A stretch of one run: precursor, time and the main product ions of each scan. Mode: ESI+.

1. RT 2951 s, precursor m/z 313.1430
54.971:580 57.018:399 71.068:320 81.053:407 91.035:594 92.021:410 121.137:574 139.083:999 149.037:629 185.124:249 203.111:849 225.092:238 226.084:700 227.010:242

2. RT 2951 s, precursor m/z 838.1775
184.124:999 300.980:356 356.819:495 357.201:360 358.034:429 466.227:288 468.009:298 490.810:500 527.832:323 552.093:836 571.604:294 578.004:321 583.848:587 584.208:294

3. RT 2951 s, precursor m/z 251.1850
57.006:531 58.967:999 59.967:351 86.991:281 99.072:244 101.080:416 109.140:230 121.080:325 139.982:214 149.003:235 196.072:806 224.099:328 234.116:481 235.225:651

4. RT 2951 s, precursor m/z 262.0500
57.949:138 70.991:102 81.024:83 99.038:999 114.982:157 120.117:96 125.161:129 159.062:316 159.907:263 174.066:119 177.875:567 220.009:152 234.160:143 244.269:265

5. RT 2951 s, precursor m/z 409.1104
101.059:49 109.009:53 111.102:46 201.967:35 209.266:37 224.063:32 229.053:999 270.956:656 349.289:50 354.758:38 361.377:34 366.947:51 382.983:46 391.182:86

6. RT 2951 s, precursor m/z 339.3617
56.984:841 69.000:970 71.006:585 81.067:483 83.120:875 85.046:408 97.034:999 98.057:525 109.094:446 111.099:610 114.076:361 121.009:407 304.362:528 322.383:530

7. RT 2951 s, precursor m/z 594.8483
310.274:999 356.726:788 357.173:461 400.944:732 424.688:419 427.760:453 429.015:334 442.784:914 443.656:505 444.720:348 456.781:337 470.755:802 484.835:664 512.737:508

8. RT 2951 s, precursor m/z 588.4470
88.104:999 102.037:106 116.877:55 284.273:71 299.294:127 346.396:55 398.773:72 420.072:66 439.979:60 459.070:60 482.885:66 492.158:85 553.069:75 570.698:94

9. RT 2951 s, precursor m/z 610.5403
91.054:117 102.059:153 149.020:78 167.050:74 221.179:102 238.959:223 284.912:131 298.922:219 313.331:83 337.395:86 339.346:112 355.057:999 419.099:76 575.490:135

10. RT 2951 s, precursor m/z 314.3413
55.000:836 56.984:78 78.998:39 81.002:440 91.062:999 92.043:555 99.036:116 149.049:433 150.004:356 152.968:48 225.125:998 226.052:40

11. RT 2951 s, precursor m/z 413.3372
58.984:99 71.002:139 83.010:106 88.100:136 101.066:99 102.118:999 111.030:177 114.957:94 197.073:91 243.220:99 312.207:115 356.936:129 357.748:205 395.148:230

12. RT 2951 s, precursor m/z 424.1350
54.978:34 57.014:74 58.993:46 89.051:41 98.979:999 100.872:40 102.122:88 133.109:114 352.169:78 353.667:139 354.060:72 382.038:66

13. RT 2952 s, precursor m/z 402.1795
57.084:439 71.054:319 102.049:455 148.873:999 166.946:305 223.969:402 225.975:719 227.045:938 228.109:615 241.190:376 242.075:351 296.112:368 297.900:267 302.053:330

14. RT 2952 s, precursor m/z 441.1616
98.978:999 159.115:36 352.171:354 356.968:135 370.702:51

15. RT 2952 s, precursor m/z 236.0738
55.894:95 56.969:956 57.975:246 58.965:132 95.070:723 103.990:98 105.048:131 123.062:63 133.062:73 140.883:691 159.073:142 179.102:360 180.171:889 219.012:999

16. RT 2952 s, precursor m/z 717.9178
184.051:368 386.677:511 400.749:449 426.914:287 428.769:826 470.867:668 485.816:347 496.028:427 512.813:762 516.999:343 523.890:999 565.841:525 581.058:591 607.973:515

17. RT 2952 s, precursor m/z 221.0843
44.913:51 72.982:198 73.942:37 74.934:103 91.114:224 92.917:94 148.972:999 208.843:72

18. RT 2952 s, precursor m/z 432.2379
68.917:82 71.043:43 73.007:60 74.097:49 82.963:44 99.004:142 102.002:71 119.066:999 129.064:71 133.049:42 134.969:399 361.127:86 362.187:127 376.390:52

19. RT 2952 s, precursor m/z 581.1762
197.028:536 197.952:250 353.946:146 381.926:671 397.101:190 411.112:257 412.229:628 423.911:999 438.663:171 465.707:455 466.128:243 507.774:566 549.702:136 550.011:274

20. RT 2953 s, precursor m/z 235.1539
56.900:964 69.073:39 95.119:67 101.062:54 106.975:39 109.117:47 111.134:37 122.965:73 161.141:33 174.066:33 175.191:42 179.103:999 193.132:34 217.154:65

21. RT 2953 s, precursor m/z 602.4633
81.030:151 88.073:144 102.109:999 252.949:78 384.807:98 399.422:75 412.867:227 426.732:135 428.131:144 454.671:123 469.776:185 496.947:172 511.721:91 567.344:123

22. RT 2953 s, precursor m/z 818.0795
184.030:999 371.796:491 400.997:206 414.730:276 467.840:238 469.034:231 484.032:301 484.916:210 515.390:221 524.457:417 552.999:963 584.949:382 635.944:289 758.364:269

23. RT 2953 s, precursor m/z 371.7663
73.067:83 90.976:92 91.996:34 285.089:55 286.093:120 356.016:137 357.691:999

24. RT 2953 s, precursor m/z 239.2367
44.933:501 56.915:383 68.983:173 73.038:537 89.082:430 91.079:825 95.090:178 97.029:141 104.935:341 109.114:176 137.126:184 155.053:119 163.025:135 221.026:999

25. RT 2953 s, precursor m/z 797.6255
86.121:57 102.106:95 184.003:999 185.101:137 327.349:49 415.079:59 485.468:82 524.373:48 586.959:38 587.523:36 737.098:42 738.634:40 779.879:41

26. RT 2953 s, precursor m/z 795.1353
102.102:999 103.020:59 183.993:90 468.014:30 482.898:59 509.870:65 524.773:42 551.891:188 583.987:128

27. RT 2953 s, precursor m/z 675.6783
184.129:322 355.826:222 369.307:999 383.989:217 398.802:241 425.869:546 440.811:229 467.810:601 482.841:279 509.930:779 524.792:229 525.099:165 552.001:897 584.068:151

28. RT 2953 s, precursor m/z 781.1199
88.090:999 103.103:80 184.040:159 398.848:78 399.844:95 468.164:92 509.847:303 510.224:89 523.989:108 524.756:262 551.968:487 552.435:83 583.916:330 598.659:156

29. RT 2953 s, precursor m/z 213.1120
56.913:722 69.103:999 83.120:333 93.023:176 95.105:228 97.064:323 99.030:502 109.126:276 111.081:329 126.052:226 126.948:221 139.069:252 141.097:283 157.110:232

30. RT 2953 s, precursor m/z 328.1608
56.949:65 71.070:34 73.053:88 91.057:66 98.972:118 102.025:56 153.113:31 154.018:35 221.060:593 224.959:323 226.981:60 239.021:999 328.156:424

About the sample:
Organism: Homo sapiens
MS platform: Orbitrap Eclipse
Preparation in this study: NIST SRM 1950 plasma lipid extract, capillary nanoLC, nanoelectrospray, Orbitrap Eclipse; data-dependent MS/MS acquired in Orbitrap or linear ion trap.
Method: MS/MS in quadrupole linear ion trap
Material: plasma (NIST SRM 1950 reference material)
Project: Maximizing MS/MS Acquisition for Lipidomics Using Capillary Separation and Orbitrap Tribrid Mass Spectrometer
